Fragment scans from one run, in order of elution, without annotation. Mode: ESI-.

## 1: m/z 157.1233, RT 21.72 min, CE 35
59.0135|100

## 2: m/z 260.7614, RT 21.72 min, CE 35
79.0481|26 / 110.8986|100 / 184.2080|26 / 232.1371|23

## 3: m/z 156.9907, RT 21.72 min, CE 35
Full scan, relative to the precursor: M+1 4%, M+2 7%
59.0135|100

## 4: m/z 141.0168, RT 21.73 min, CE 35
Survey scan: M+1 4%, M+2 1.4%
59.0135|100

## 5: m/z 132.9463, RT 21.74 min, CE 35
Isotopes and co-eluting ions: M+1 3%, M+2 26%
52.1088|20 / 53.7801|24 / 59.0134|100 / 60.1415|21 / 60.7003|23 / 62.8782|27 / 71.5099|28 / 73.4749|21 / 96.0659|22 / 96.5125|24 / 96.6869|25 / 102.6274|23 / 106.2282|23 / 124.1945|25 / 126.1115|23 / 128.4991|24 / 129.6335|25

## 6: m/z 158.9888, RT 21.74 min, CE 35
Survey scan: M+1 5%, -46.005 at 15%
59.0135|100 / 60.0168|3 / 60.9927|3 / 61.0176|6

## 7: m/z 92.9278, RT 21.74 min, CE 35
57.0509|49 / 59.0135|87 / 65.0141|100 / 65.8890|52 / 73.9198|46 / 89.0503|49

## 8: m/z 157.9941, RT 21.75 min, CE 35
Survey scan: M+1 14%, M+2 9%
59.0135|100 / 60.0169|29

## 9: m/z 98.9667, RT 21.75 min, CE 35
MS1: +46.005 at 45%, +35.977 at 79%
55.6065|38 / 56.5885|42 / 60.9926|100 / 64.8862|36 / 68.7836|37 / 71.6552|36 / 72.3698|34 / 78.3328|36 / 84.0391|36

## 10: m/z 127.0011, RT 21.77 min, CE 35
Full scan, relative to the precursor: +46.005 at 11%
59.0135|100 / 67.6139|12 / 83.6924|11 / 85.5116|14 / 95.9105|12 / 115.6635|11

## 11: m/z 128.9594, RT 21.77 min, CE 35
54.5271|83 / 63.8474|69 / 70.3547|73 / 72.0563|75 / 82.6112|68 / 88.8131|92 / 89.5459|100 / 95.5304|74

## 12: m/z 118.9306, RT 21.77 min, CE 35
59.0136|100

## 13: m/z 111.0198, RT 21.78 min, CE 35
50.0071|90 / 58.5419|99 / 77.1110|94 / 77.4236|84 / 82.3283|100

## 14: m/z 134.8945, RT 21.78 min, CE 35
59.0134|36 / 81.8716|25 / 99.9254|34 / 106.8456|29 / 106.9248|22 / 107.0497|39 / 134.8941|100

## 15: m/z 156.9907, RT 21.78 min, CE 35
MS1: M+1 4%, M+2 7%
59.0135|100

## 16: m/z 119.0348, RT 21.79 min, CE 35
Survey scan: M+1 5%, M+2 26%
59.0135|100

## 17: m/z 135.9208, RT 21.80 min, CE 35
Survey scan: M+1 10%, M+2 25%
51.4745|16 / 61.9880|100 / 72.8485|17 / 73.1403|18 / 74.2874|16 / 75.7765|17 / 97.2495|16 / 103.9705|17 / 130.4488|16

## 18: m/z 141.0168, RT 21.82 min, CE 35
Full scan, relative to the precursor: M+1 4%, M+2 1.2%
59.0135|100

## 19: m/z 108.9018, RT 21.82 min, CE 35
50.2807|100 / 64.1433|82 / 68.0728|69 / 89.2452|97

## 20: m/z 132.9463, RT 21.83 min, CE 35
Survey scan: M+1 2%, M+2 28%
56.0062|23 / 59.0134|100 / 83.0016|23 / 84.9872|24

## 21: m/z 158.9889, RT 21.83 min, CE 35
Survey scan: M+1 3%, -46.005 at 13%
59.0135|100 / 60.9926|3 / 61.0177|7

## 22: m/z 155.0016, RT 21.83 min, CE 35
59.0135|100 / 76.9695|3

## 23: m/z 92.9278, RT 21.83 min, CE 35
59.0134|96 / 61.3304|53 / 65.0142|100 / 74.8340|63 / 80.7914|60 / 89.2517|63

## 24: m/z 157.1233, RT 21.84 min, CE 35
59.0135|100

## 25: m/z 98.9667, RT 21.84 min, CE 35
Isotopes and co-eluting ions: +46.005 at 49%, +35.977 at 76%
51.9268|39 / 56.0466|37 / 60.9926|100 / 65.0024|30

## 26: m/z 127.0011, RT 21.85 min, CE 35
52.3383|10 / 53.1347|10 / 54.1269|10 / 55.4888|10 / 59.0135|100 / 59.3106|10 / 60.3795|10 / 65.8523|8 / 78.9355|12 / 93.1474|10 / 102.1575|10

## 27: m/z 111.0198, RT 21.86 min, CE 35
51.0563|100 / 52.9794|89 / 59.8424|98 / 60.6684|95 / 80.9439|91 / 109.4903|100

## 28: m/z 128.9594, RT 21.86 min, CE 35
54.7577|72 / 54.8694|83 / 59.4691|84 / 69.0478|83 / 69.9774|77 / 82.3207|100 / 121.7203|81

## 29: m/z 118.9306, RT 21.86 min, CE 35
59.0135|100

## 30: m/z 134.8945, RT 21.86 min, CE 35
52.9321|31 / 52.9868|32 / 53.0739|33 / 59.0134|59 / 99.9254|34 / 102.8632|32 / 107.0498|68 / 107.9672|34 / 124.9386|34 / 134.8940|100

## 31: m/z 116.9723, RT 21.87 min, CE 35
51.7413|30 / 51.8574|32 / 59.0134|100 / 69.8052|30 / 75.2714|30 / 99.9252|92 / 104.8255|38 / 112.7296|33

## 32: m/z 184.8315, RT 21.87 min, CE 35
61.0562|53 / 63.1125|62 / 63.8362|55 / 69.4616|53 / 75.3309|52 / 99.9625|53 / 110.8984|100 / 113.4673|50 / 115.5637|52 / 167.3667|54

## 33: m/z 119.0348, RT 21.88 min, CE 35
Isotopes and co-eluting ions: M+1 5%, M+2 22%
59.0135|100

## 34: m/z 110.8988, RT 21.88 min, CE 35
60.6064|100 / 70.4245|99

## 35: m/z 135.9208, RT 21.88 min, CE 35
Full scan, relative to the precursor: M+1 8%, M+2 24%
55.8104|15 / 58.4083|14 / 61.9880|100 / 79.1684|13 / 91.3046|14 / 92.6606|14 / 121.7208|15 / 122.9718|16

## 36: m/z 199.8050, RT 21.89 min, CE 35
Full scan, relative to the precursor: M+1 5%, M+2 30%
61.9879|57 / 151.9729|23 / 162.8384|100 / 164.8360|100 / 199.8040|35

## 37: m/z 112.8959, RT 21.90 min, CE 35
53.8443|88 / 56.1285|93 / 72.3306|81 / 73.6426|81 / 74.0783|76 / 76.3725|93 / 78.2612|87 / 78.4561|74 / 85.6427|88 / 97.1131|100 / 101.7507|96 / 104.9925|79

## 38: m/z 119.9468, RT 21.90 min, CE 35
59.0135|100 / 60.0169|7

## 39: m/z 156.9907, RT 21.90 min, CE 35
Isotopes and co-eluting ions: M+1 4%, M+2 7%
59.0135|100

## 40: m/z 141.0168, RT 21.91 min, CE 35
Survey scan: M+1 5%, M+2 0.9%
59.0135|100

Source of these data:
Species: Vibrio cholerae
Mass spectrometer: Thermo Fusion Orbitrap
Run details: material: bacterial cells; method: hilic neg; strain: N16961 background
Project: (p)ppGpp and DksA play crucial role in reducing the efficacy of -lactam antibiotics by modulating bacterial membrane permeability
